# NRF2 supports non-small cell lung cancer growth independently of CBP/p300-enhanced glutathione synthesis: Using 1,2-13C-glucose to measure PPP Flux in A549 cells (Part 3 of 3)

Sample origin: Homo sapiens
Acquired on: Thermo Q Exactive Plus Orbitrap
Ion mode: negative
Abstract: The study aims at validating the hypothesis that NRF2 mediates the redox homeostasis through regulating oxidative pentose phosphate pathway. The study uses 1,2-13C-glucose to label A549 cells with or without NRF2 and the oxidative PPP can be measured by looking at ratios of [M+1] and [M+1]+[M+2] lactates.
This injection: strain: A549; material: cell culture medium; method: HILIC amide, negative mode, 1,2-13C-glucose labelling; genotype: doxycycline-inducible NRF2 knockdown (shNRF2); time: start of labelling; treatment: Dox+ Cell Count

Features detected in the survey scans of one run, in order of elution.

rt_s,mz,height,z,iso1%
455,94.979,1.3e6,-,-
455,125.899,2.0e5,-,-
455,328.959,7.5e4,-,-
456,76.969,1.2e5,-,-
457,94.979,1.1e6,-,-
457,155.063,1.0e5,-,-
457,135.944,6.3e5,-,-
458,154.994,1.3e5,-,-
459,135.944,6.6e5,-,-
459,155.007,1.0e5,-,-
459,60.001,1.4e5,-,-
459,125.899,2.1e5,-,-
461,123.901,5.6e5,-,-
461,155.063,8.9e4,-,-
461,94.979,1.2e6,-,-
461,155.007,9.2e4,-,-
462,154.939,1.0e5,-,-
462,137.026,7.5e4,-,-
463,94.979,1.1e6,-,-
463,217.011,1.3e5,-,-
464,125.899,2.0e5,-,-
464,135.944,6.6e5,-,-
464,123.901,5.5e5,-,-
464,136.990,5.3e5,-,-
464,155.063,9.8e4,-,-
464,116.968,7.0e4,-,-
465,135.944,6.3e5,-,-
466,155.007,1.0e5,-,-
466,125.899,1.9e5,-,-
467,135.944,6.1e5,-,-
467,155.007,9.3e4,-,-
468,116.933,5.3e5,-,-
468,137.026,8.4e4,-,-
469,94.979,1.2e6,-,-
469,116.968,7.6e4,-,-
470,125.899,2.0e5,-,-
470,61.972,2.1e5,-,-
470,154.940,8.4e4,-,-
471,76.969,1.0e5,-,-
472,155.063,1.0e5,-,-
472,94.979,1.3e6,-,-
472,137.026,8.4e4,-,-
472,125.899,2.2e5,-,-
474,76.969,1.0e5,-,-
474,135.944,6.4e5,-,-
474,154.938,1.0e5,-,-
475,125.899,2.1e5,-,-
476,94.979,1.1e6,-,-
476,76.969,1.2e5,-,-
476,91.029,1.4e5,-,-
476,155.064,9.7e4,-,-
478,94.979,1.4e6,-,-
479,94.979,1.1e6,-,-
479,136.990,4.8e5,-,-
